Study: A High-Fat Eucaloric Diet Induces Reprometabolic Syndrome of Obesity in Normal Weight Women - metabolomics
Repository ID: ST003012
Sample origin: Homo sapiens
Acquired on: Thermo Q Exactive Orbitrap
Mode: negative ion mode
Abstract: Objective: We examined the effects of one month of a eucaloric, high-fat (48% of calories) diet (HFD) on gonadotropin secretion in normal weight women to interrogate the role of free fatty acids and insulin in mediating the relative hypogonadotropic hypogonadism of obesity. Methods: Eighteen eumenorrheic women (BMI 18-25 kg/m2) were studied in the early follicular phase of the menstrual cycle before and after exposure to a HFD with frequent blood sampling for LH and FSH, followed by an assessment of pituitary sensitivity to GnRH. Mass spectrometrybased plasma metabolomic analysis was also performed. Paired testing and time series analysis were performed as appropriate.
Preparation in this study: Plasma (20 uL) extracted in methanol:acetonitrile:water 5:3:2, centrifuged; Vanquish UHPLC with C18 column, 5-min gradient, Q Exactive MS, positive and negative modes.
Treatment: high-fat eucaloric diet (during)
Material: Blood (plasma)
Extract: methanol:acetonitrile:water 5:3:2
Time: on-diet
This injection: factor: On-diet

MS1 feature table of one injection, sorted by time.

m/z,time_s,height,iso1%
256.132,206,1.0e5,-
228.108,206,1.0e5,-
106.047,206,9.5e4,-
791.543,206,9.1e4,-
294.123,206,8.9e4,-
92.013,206,8.6e4,-
673.482,206,8.5e4,-
206.076,206,8.4e4,-
340.203,206,7.9e4,-
743.543,206,7.7e4,-
149.035,206,8.9e4,-
379.252,206,3.1e5,-
567.536,206,2.6e5,-
351.252,206,1.7e5,-
147.075,207,8.9e4,-
208.062,207,2.0e5,-
290.116,207,1.8e5,-
256.095,207,1.7e5,-
171.042,207,1.1e5,-
147.055,207,9.9e4,-
309.280,208,3.5e5,-
238.110,208,1.2e5,-
152.082,208,8.7e4,-
611.384,209,1.0e5,-
593.374,209,1.1e5,-
739.512,209,9.3e4,-
224.057,209,7.3e4,-
885.550,209,6.5e4,-
197.046,209,8.4e4,-
135.970,209,8.0e4,-
99.990,210,9.5e4,-
266.080,210,8.2e4,-
109.014,210,7.7e4,-
153.029,210,6.9e4,-
137.071,210,8.0e4,-
139.061,211,7.7e4,-
765.526,211,7.4e4,-
211.081,211,1.1e5,-
106.047,211,1.0e5,-
403.325,211,9.0e4,-
200.077,211,8.8e4,-
175.081,211,7.5e4,-
235.074,211,1.8e5,-
183.030,211,1.5e5,-
190.061,211,1.2e5,-
152.082,211,9.0e4,-
124.058,211,8.6e4,-
158.059,211,8.4e4,-
688.581,211,7.4e4,-
134.054,212,4.0e5,-
246.100,212,8.7e4,-
144.038,212,7.3e4,-
217.120,212,8.2e4,-
240.108,212,8.1e4,-
294.123,212,7.8e4,-
203.068,213,1.3e5,-
238.110,213,8.6e4,-
192.088,213,8.3e4,-
85.003,213,3.2e5,-
135.038,213,1.5e5,-
276.100,213,2.2e5,-
277.096,213,1.8e5,-
253.084,213,1.7e5,-
262.085,213,1.5e5,-
306.122,213,1.4e5,-
159.050,214,1.3e5,-
289.096,214,9.7e4,-
106.048,214,8.9e4,-
83.026,214,8.6e4,-
150.049,214,8.0e4,-
114.008,214,3.5e5,-
177.041,214,3.4e5,-
133.998,214,3.4e5,-
132.030,214,3.2e5,-
79.029,214,3.0e5,-
167.020,214,2.6e5,-
195.042,214,2.5e5,-
93.027,214,2.2e5,-
183.030,214,2.2e5,-
157.015,214,2.2e5,-
160.014,214,2.0e5,-
204.052,214,2.0e5,-
225.053,214,2.0e5,-
172.051,214,1.8e5,-
131.011,214,1.8e5,-
197.046,214,1.7e5,-
121.022,214,1.7e5,-
194.046,214,1.7e5,-
77.013,214,1.6e5,-
129.032,214,1.6e5,-
216.052,214,1.5e5,-
79.016,214,1.4e5,-
201.041,214,1.4e5,-
152.009,214,1.4e5,-
149.035,214,1.3e5,-
214.037,214,1.2e5,-
179.020,214,1.1e5,-
243.063,214,1.0e5,-
159.041,214,9.4e4,-
212.069,215,2.2e5,-
109.014,215,1.3e5,-
238.093,215,1.0e5,-
593.374,215,8.0e4,-
176.057,215,3.6e5,-
96.008,215,3.6e5,-
127.014,215,1.6e5,-
98.011,215,1.5e5,-
139.014,215,1.4e5,-
154.025,215,9.0e4,-
116.934,215,1.4e5,-
296.127,215,1.1e5,-
76.986,215,9.6e4,-
159.999,216,1.8e5,-
87.007,216,9.4e4,-
611.384,216,7.2e4,-
334.154,216,8.0e4,-
106.010,217,2.0e5,-
309.122,218,1.1e5,-
100.925,218,8.3e4,-
83.026,218,8.2e4,-
116.936,218,7.8e4,-
256.236,218,7.5e4,-
271.095,218,7.1e4,-
83.000,218,1.0e5,-
280.095,219,9.4e4,-
199.062,219,1.9e5,-
149.054,219,1.3e5,-
320.138,219,1.2e5,-
74.023,219,9.4e4,-
152.082,219,9.3e4,-
132.922,219,2.7e5,-
119.043,219,2.4e5,-
126.030,219,2.0e5,-
224.069,219,1.9e5,-
72.992,219,1.8e5,-
124.998,219,1.5e5,-
185.065,219,1.4e5,-
262.988,219,1.4e5,-
141.029,219,1.3e5,-
99.990,219,1.1e5,-
266.080,219,8.7e4,-
83.026,219,8.2e4,-
175.025,220,3.9e5,-
80.000,220,3.8e5,-
98.035,220,3.8e5,-
142.015,220,3.7e5,-
171.030,220,3.7e5,-
121.014,220,3.7e5,-
133.998,220,3.4e5,-
135.019,220,3.2e5,-
198.042,220,3.2e5,-
144.043,220,3.1e5,-
144.030,220,3.1e5,-
185.046,220,3.1e5,-
213.053,220,3.1e5,-
130.027,220,2.9e5,-
168.031,220,2.9e5,-
209.058,220,2.8e5,-
148.014,220,2.8e5,-
148.025,220,2.8e5,-
157.015,220,2.6e5,-
160.025,220,2.6e5,-
121.003,220,2.5e5,-
149.009,220,2.4e5,-
189.041,220,2.4e5,-
161.009,220,2.3e5,-
184.026,220,2.2e5,-
183.030,220,2.2e5,-
103.016,220,2.2e5,-
128.024,220,2.1e5,-
167.035,220,2.1e5,-
119.048,220,2.1e5,-
146.022,220,2.0e5,-
160.014,220,1.9e5,-
199.037,220,1.9e5,-
221.058,220,1.8e5,-
187.037,220,1.8e5,-
201.052,220,1.7e5,-
129.019,220,1.7e5,-
176.046,220,1.7e5,-
171.042,220,1.7e5,-
109.998,220,1.7e5,-
169.015,220,1.5e5,-
139.025,220,1.4e5,-
154.040,220,1.4e5,-
128.012,220,1.4e5,-
154.025,220,1.3e5,-
201.041,220,1.3e5,-
211.037,220,1.2e5,-
160.038,220,1.2e5,-
190.036,220,3.1e5,-
183.042,220,2.4e5,-
96.019,220,1.7e5,-
105.019,220,1.4e5,-
215.032,220,1.2e5,-
181.036,220,1.1e5,-
192.052,220,1.1e5,-
165.041,221,3.9e5,-
137.046,221,3.9e5,-
158.035,221,3.7e5,-
179.057,221,3.3e5,-
215.068,221,2.7e5,-
202.037,221,2.7e5,-
162.030,221,2.7e5,-
212.057,221,2.3e5,-
188.021,221,1.9e5,-
145.038,221,1.8e5,-
140.024,221,1.8e5,-
236.069,221,1.5e5,-
214.037,221,1.4e5,-
229.048,221,1.4e5,-
169.039,221,1.4e5,-
212.077,221,1.3e5,-
112.014,221,1.3e5,-
187.025,221,1.2e5,-
243.064,221,1.2e5,-
180.031,221,1.1e5,-
254.080,221,1.1e5,-
180.041,221,1.1e5,-
179.020,221,1.0e5,-
125.009,221,1.0e5,-
228.052,221,1.0e5,-
66.016,221,9.1e4,-
92.013,221,8.8e4,-
162.049,221,8.6e4,-
137.022,221,8.2e4,-
153.029,221,8.1e4,-
82.016,221,2.0e5,-
128.009,221,8.9e4,-
105.027,221,7.8e4,-
107.011,221,3.6e5,-
121.998,221,3.6e5,-
140.009,221,1.8e5,-
98.011,221,1.7e5,-
109.022,221,1.1e5,-
117.935,221,7.5e4,-
156.944,222,3.0e5,-
116.893,222,1.9e5,-
201.957,222,1.3e5,-
579.358,222,1.3e5,-
265.121,222,1.0e5,-
215.093,222,8.2e4,-
227.068,223,2.5e5,-
687.579,223,9.2e4,-
219.088,223,8.8e4,-
309.122,223,8.8e4,-
236.094,223,8.5e4,-
304.015,223,8.4e4,-
182.950,223,2.6e5,-
205.966,223,2.2e5,-
140.939,223,1.6e5,-
159.942,223,1.3e5,-
229.120,223,1.1e5,-
114.948,223,1.0e5,-
284.127,223,8.6e4,-
147.075,223,8.0e4,-
294.111,223,7.9e4,-
343.025,223,7.9e4,-
162.086,223,7.4e4,-
153.030,223,7.0e4,-
248.069,223,6.5e4,-
200.077,223,8.3e4,-
185.070,223,7.6e4,-
185.074,223,7.3e4,-
295.143,223,6.9e4,-
271.095,223,6.2e4,-
223.977,224,7.8e4,-
238.093,224,7.3e4,-
257.079,224,6.0e4,-
240.089,224,1.1e5,-
296.127,224,8.2e4,-
316.015,224,8.1e4,-
174.933,224,1.2e5,-
248.080,224,1.0e5,-
256.236,225,1.2e5,-
100.924,225,1.1e5,-
885.550,225,1.1e5,-
596.498,225,7.0e4,-
346.993,225,2.5e5,-
106.045,225,1.7e5,-
673.482,225,1.3e5,-
192.077,225,9.6e4,-
376.297,225,8.7e4,-
246.100,225,7.3e4,-
593.374,225,5.9e4,-
106.044,225,2.9e5,-
113.071,225,8.9e4,-
137.054,225,8.4e4,-
862.434,225,8.0e4,-
139.061,225,7.3e4,-
192.088,225,7.3e4,-
176.065,225,7.0e4,-
126.066,225,6.6e4,-
288.073,226,1.6e5,-
595.495,226,1.5e5,-
112.050,226,1.3e5,-
866.465,226,1.2e5,-
137.071,226,9.7e4,-
190.061,226,8.5e4,-
168.077,226,8.0e4,-
206.068,226,7.8e4,-
85.172,226,7.7e4,-
141.066,226,7.2e4,-
467.287,226,6.1e4,-
752.552,226,8.6e4,-
124.058,226,8.2e4,-
207.088,226,6.2e4,-
722.514,226,2.8e5,42
84.725,226,6.1e4,-
86.062,226,5.4e4,-
838.538,227,9.6e4,76
453.272,227,7.2e4,-
790.539,227,3.4e5,48
351.203,227,1.8e5,-
716.525,227,1.7e5,38
724.529,227,1.0e5,45
778.564,227,9.5e4,42
830.496,227,8.4e4,-
164.034,227,7.9e4,-
238.913,227,7.4e4,-
829.579,227,7.4e4,-
82.947,227,6.6e4,-
207.105,227,6.5e4,-
254.852,227,5.3e4,-
272.821,227,4.9e4,-
826.561,227,4.6e4,-
824.546,227,4.4e4,-
831.666,227,3.2e4,-
325.185,227,3.1e4,-
285.083,227,3.8e5,-
252.903,227,1.0e5,-
102.955,227,9.3e4,-
201.906,227,8.4e4,-
834.525,227,8.3e4,57
257.847,227,8.0e4,-
185.915,227,7.4e4,-
174.886,227,6.9e4,-
814.502,227,5.3e4,-
848.545,227,4.6e4,-
141.029,227,3.3e4,-
180.972,228,3.8e5,-
101.932,228,3.3e5,-
248.961,228,3.0e5,-
128.958,228,2.4e5,-
173.056,228,2.3e5,-
145.923,228,1.9e5,-
210.044,228,1.8e5,-
194.988,228,1.6e5,-
116.034,228,1.5e5,-
98.938,228,1.5e5,-
316.948,228,1.2e5,-
129.975,228,9.0e4,-
154.995,228,8.9e4,-
102.931,228,8.1e4,-
102.018,228,7.9e4,-
330.964,228,7.8e4,-
130.050,228,6.8e4,-
274.886,228,6.8e4,-
320.891,228,6.4e4,-
857.676,228,6.2e4,-
144.066,228,4.6e4,-
142.050,228,4.1e4,-
125.023,228,3.9e4,-
104.952,228,3.7e4,-
196.022,228,3.1e5,-
524.279,228,2.7e5,37
71.012,228,2.7e5,-
342.000,228,2.4e5,-
461.965,228,1.6e5,-
262.976,228,1.5e5,-
387.115,228,1.5e5,-
828.577,228,1.3e5,-
666.400,228,1.2e5,47
748.569,228,1.2e5,-
634.335,228,1.1e5,-
341.109,228,9.5e4,-
142.928,228,8.9e4,-
137.023,228,7.9e4,-
159.040,228,6.4e4,-
745.551,228,5.8e4,-
401.131,228,5.3e4,-
638.277,228,5.3e4,-
117.054,228,5.1e4,-
856.508,228,3.9e4,-
588.331,228,2.7e5,31
478.294,228,1.9e5,-
564.331,228,1.5e5,30
203.082,228,9.4e4,-
506.326,228,7.4e4,-
298.070,228,6.8e4,-
437.268,228,5.7e4,-
624.353,228,5.6e4,-
638.368,228,5.5e4,-
241.144,228,5.2e4,-
131.070,228,4.7e4,-
113.925,228,3.9e4,-
172.997,229,2.5e5,-
348.998,229,2.4e5,14
155.990,229,1.4e5,-
368.985,229,8.3e4,-
